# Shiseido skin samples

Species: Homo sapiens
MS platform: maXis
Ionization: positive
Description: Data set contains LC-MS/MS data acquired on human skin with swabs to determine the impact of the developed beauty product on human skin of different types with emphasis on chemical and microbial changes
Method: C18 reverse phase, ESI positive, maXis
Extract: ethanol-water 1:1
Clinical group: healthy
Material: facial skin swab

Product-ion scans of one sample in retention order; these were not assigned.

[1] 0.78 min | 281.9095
193.995 257
205.944 249
210.063 197
227.879 191
231.922 210
237.063 239
237.879 296
244.780 45
245.894 388
261.921 147
263.902 999
264.909 199
281.912 692

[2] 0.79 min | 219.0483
120.981 153
126.090 233
132.099 999
151.022 263
154.076 511
160.987 57
165.005 225
170.027 168
177.067 301
182.985 133
183.115 301
191.058 519
200.931 252
201.130 149
209.074 579
219.046 248

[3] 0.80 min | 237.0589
115.009 250
133.014 164
149.043 99
151.035 138
173.051 153
179.058 142
189.044 192
191.062 283
191.083 119
193.003 141
201.047 98
207.053 138
209.030 130
209.066 427
211.073 130
215.059 156
219.056 999
220.059 315
221.056 122
221.149 58

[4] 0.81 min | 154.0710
87.027 752
90.947 656
105.038 788
106.038 656
115.005 427
119.056 114
135.946 999
144.029 776

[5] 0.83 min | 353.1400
151.030 65
157.083 27
191.057 144
209.072 125
210.072 56
218.800 31
219.053 684
220.057 46
229.033 32
234.948 70
237.062 999
237.145 53
238.056 23
239.233 26
253.291 27
261.166 30
273.056 40
273.106 35
274.054 29
282.974 46
288.955 23
307.102 42
307.144 383
308.136 33
308.904 20
309.111 27
324.882 46
325.196 27
333.028 30
335.299 26
351.047 23

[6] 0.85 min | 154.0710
99.042 373
117.938 287
125.000 999
133.053 516
134.056 541
134.985 295
137.009 397
137.089 242
151.025 549

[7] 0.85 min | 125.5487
84.961 999
88.952 680
106.996 614
115.016 590

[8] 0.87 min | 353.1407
157.082 36
173.047 61
191.058 117
203.117 20
208.058 34
209.066 30
219.053 378
219.095 24
237.065 999
238.066 46
243.863 30
255.046 39
307.144 387
307.272 23
308.146 32
309.141 28
334.927 24

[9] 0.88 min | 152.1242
105.034 89
114.053 73
115.008 59
117.090 483
118.093 56
125.003 66
135.099 999

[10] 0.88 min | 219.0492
84.041 155
114.055 198
154.073 78
158.086 160
166.030 221
170.082 135
189.051 349
191.059 276
192.060 205
206.029 27
209.070 999
209.802 75
219.048 351

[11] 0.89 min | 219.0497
105.032 503
112.986 660
114.074 113
131.002 836
151.025 999
154.073 654
158.092 421
191.029 383
191.050 741
200.985 459
201.011 377
206.994 107
209.067 823
210.079 308

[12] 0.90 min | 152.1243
96.057 82
117.091 440
118.102 104
125.001 90
133.050 79
134.993 87
135.101 999
136.106 135

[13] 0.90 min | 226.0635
90.976 385
147.090 428
149.132 440
154.069 689
163.145 645
179.013 453
197.075 999
198.179 484
202.972 509
207.021 323
209.087 422

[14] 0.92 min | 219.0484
95.959 134
96.967 85
112.987 292
134.057 394
171.040 333
185.081 284
191.062 503
194.945 288
196.920 252
204.085 240
209.064 999
219.050 345

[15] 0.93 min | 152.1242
91.945 36
104.009 53
105.066 43
106.993 39
117.089 480
119.047 50
133.009 36
133.067 50
134.985 80
135.101 999
135.146 52
136.110 66
148.022 34

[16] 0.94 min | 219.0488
134.057 170
151.025 196
154.076 342
161.096 103
171.022 150
178.925 81
191.059 274
209.074 217
219.053 999

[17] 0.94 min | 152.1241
74.932 44
117.089 435
120.030 70
125.002 51
135.045 60
135.101 999
152.127 227

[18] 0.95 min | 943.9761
157.088 111
382.060 72
453.100 143
572.815 159
633.894 89
646.667 77
670.745 39
677.319 88
678.879 49
716.869 49
791.088 39
835.819 89
943.990 999

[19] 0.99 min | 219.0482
114.076 320
115.006 500
122.100 645
130.998 339
149.011 278
151.038 424
154.075 801
162.093 438
171.037 594
177.014 273
184.072 363
190.965 556
191.055 829
196.121 386
198.967 476
203.001 311
209.072 999

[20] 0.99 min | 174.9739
125.000 279
130.102 308
136.034 83
138.089 276
154.078 386
155.075 311
156.972 471
174.977 999

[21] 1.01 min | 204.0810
114.055 983
151.111 190
162.075 351
167.966 161
184.962 320
185.975 239
186.070 221
186.963 356
187.217 34
188.071 999
200.997 120
202.048 133

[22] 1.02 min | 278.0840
96.991 144
136.076 134
147.127 198
149.023 208
157.081 159
178.899 227
185.078 61
191.033 137
191.059 452
207.055 144
209.072 183
219.056 559
232.936 242
237.066 999
238.003 249
249.101 164
254.924 225
255.088 166
262.094 134

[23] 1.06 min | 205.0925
86.058 53
114.053 144
144.073 21
146.059 90
159.093 53
167.026 21
170.060 45
183.135 26
186.072 53
188.070 999
189.067 57

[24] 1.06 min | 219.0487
86.058 200
110.973 236
112.986 134
115.037 200
128.984 154
161.094 190
173.099 249
178.998 337
189.044 324
198.050 183
209.065 295
219.051 999

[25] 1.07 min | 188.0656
103.037 457
108.088 277
144.025 553
145.079 480
146.065 559
158.017 999
160.199 102
164.987 547
170.066 604
170.960 401
171.121 107
171.141 406
181.067 367
183.012 581

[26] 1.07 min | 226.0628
139.036 526
143.128 106
154.086 390
154.120 112
157.038 390
157.082 426
173.049 124
184.969 999
207.192 603
207.986 378
209.192 426

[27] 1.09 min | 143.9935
84.027 413
84.957 999
97.024 97
102.977 206
108.988 234
124.973 128
133.979 273
143.995 535

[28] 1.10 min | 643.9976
346.294 31
446.946 135
466.993 118
477.022 87
515.088 118
547.509 58
578.407 27
606.971 55
644.005 999

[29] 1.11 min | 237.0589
115.007 186
151.024 87
166.081 213
173.045 126
174.992 198
191.056 191
207.052 330
208.056 223
209.066 124
213.028 97
219.054 999
219.953 161
220.068 166

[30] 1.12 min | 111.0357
88.021 999
91.027 841
99.010 200
